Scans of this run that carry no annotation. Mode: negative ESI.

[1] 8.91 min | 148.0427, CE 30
57.9746 39
61.9872 100
62.9843 72
62.9915 19
63.9915 38
66.0395 10
71.9116 11
83.9347 9
96.0089 11
98.0592 9
103.9559 31
123.9779 10
148.0430 43

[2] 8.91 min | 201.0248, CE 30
58.9835 2
59.0128 100
157.0348 13
159.0141 1
201.0249 29

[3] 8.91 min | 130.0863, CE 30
61.9873 1
88.0394 1
130.0864 100

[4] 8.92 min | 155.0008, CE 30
58.9831 3
59.0127 100
59.0413 2

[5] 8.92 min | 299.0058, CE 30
59.0127 21
61.9872 4
174.9917 15
201.0249 1
216.7958 1
217.0026 100

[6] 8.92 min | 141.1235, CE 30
55.0562 2
58.9834 3
59.0127 100
59.0413 2

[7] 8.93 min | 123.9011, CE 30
79.9562 1
123.9011 100

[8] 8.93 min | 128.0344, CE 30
82.0287 2
93.1304 1
104.9785 1
128.0343 100

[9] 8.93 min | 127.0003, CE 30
59.0127 100
68.9783 7
75.9959 8
88.9502 8
96.8725 8

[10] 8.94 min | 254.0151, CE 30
61.9557 1
61.9873 100
142.9976 1

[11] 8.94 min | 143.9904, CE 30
61.9872 100
71.0127 8
72.0160 8
89.0132 3
100.0755 3
112.9866 3
125.9904 14
141.9852 5

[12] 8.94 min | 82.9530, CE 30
66.9581 4
82.9531 100

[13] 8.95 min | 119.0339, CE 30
55.9347 14
61.9873 100
62.9844 13
79.9561 17
94.0288 23

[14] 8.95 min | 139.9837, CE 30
58.9833 2
59.0127 64
59.0413 1
64.9692 1
76.0216 6
95.8724 1
95.9335 43
96.9412 4
139.9836 100

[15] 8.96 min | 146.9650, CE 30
57.9746 2
61.9555 2
61.9872 100
62.0182 2
62.0198 1
68.0313 1
84.0438 1
146.9651 3

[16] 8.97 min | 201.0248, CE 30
58.9834 1
59.0127 100
157.0348 13
159.0141 1
201.0249 31

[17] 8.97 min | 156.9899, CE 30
58.9834 1
59.0127 100
75.0076 1
112.9215 4

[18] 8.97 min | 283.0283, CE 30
59.0127 29
157.0348 5
159.0140 1
200.8394 1
201.0249 100

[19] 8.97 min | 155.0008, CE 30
58.9834 2
59.0127 100
59.0413 1

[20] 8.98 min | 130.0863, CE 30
61.9873 1
88.0395 1
130.0864 100

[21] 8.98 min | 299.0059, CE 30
59.0127 22
61.9872 6
174.9917 16
217.0026 100

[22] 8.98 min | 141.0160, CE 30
58.9834 2
59.0127 100
59.0414 2
62.9731 2
74.0296 1

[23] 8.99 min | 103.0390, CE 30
57.0335 21
59.0128 100
73.0285 6
85.0284 2
103.0391 50

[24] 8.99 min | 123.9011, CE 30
79.9563 2
123.9011 100

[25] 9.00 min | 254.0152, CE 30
61.9556 2
61.9872 100

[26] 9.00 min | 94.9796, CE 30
67.0291 1
76.9251 1
76.9689 100
94.9795 46

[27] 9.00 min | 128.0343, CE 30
54.9261 1
82.0287 2
84.0444 1
128.0343 100

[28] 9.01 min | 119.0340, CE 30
54.7019 11
61.9872 100
64.6247 11
74.5126 14
83.8166 11
85.7338 11
94.0288 16
108.5857 12

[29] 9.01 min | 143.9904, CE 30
55.9942 3
57.0891 3
59.0128 3
61.9872 100
71.0128 7
72.0160 8
74.0234 3
83.0492 3
85.8808 3
113.9903 8
125.9903 12
141.9848 5

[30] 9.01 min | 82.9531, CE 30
66.9581 4
82.9531 100

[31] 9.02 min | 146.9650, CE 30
57.9746 2
61.9555 1
61.9872 100
62.0182 1
88.0700 1
146.9651 2

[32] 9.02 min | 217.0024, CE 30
58.9834 2
59.0127 100
173.0125 4
174.9917 41
217.0026 36

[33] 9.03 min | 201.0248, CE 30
58.9834 1
59.0127 100
61.9872 2
157.0348 13
201.0249 30

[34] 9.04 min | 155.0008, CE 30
58.9835 1
59.0128 100

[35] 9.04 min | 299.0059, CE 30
59.0127 23
61.9872 3
174.9917 14
201.0247 1
217.0026 100

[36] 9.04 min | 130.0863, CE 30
61.9872 1
88.0393 1
130.0863 100

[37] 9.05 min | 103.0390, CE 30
57.0334 23
59.0127 100
73.0284 7
103.0390 49

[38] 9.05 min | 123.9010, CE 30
123.9010 100
123.9878 1
124.0064 1
124.0393 1

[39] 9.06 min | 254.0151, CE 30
61.9557 2
61.9872 100

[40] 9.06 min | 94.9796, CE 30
76.9252 1
76.9690 100
94.9796 45

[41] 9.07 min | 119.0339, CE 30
57.9918 12
61.9873 100
94.0287 25
116.8608 15

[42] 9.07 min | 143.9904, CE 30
52.9768 3
61.9872 100
66.9666 3
71.0128 8
72.0162 9
73.8820 3
113.9905 5
125.9903 14
141.9855 3

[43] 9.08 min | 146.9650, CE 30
57.9744 1
61.9556 1
61.9872 100
146.9649 4

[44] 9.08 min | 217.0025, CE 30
58.9834 1
59.0127 100
173.0125 5
174.9918 43
217.0027 38

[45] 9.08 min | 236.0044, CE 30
59.0127 30
61.9872 100
142.9977 7
191.9832 3

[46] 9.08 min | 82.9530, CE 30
66.9581 4
82.9531 100

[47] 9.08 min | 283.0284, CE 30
59.0127 30
157.0346 4
201.0249 100

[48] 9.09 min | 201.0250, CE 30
58.9834 1
59.0127 100
157.0347 13
159.0141 1
201.0249 31

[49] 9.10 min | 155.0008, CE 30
58.9834 1
59.0127 100

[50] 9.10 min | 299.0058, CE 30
59.0127 23
174.9917 15
201.0247 1
217.0026 100

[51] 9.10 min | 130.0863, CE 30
61.9873 1
88.0393 1
130.0864 100

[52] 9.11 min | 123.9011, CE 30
123.9011 100
123.9874 1
123.9932 1
124.0065 1
124.0397 1

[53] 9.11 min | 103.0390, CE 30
57.0335 20
59.0128 100
73.0284 6
85.0285 2
103.0391 47

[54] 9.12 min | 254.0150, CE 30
61.9557 1
61.9873 100

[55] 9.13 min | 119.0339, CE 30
61.9872 100
79.9561 24
94.0287 48
108.0717 20

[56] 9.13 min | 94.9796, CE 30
76.9689 100
94.9795 47

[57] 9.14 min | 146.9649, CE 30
57.9747 1
61.9556 1
61.9872 100
70.0023 1
146.9650 2

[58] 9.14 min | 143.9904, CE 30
59.9631 3
61.9872 100
72.0162 4
74.0236 4
82.0728 3
96.0325 3
96.9587 4
107.0849 4
125.9905 13
128.8714 3
141.9852 4

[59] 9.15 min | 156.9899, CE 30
59.0127 100
61.0169 1
112.9214 4

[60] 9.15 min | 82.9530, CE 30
66.9581 4
82.9531 100

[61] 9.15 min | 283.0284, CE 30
59.0127 31
157.0346 5
159.0140 1
201.0249 100

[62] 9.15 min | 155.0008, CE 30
58.9834 1
59.0127 100

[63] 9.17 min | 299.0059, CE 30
59.0127 22
174.9917 14
217.0025 100

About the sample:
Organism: Mus musculus
Acquired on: Thermo Q Exactive HF-X Orbitrap
Study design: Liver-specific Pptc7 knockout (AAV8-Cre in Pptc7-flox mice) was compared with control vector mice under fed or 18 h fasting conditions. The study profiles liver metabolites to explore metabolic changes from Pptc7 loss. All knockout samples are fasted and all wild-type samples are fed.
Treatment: fasting 18 h
Method: HILIC negative mode
Material: Liver
Genotype: hepatic Pptc7 knockout
Extract: acetonitrile/methanol/water 4/4/2
Dataset: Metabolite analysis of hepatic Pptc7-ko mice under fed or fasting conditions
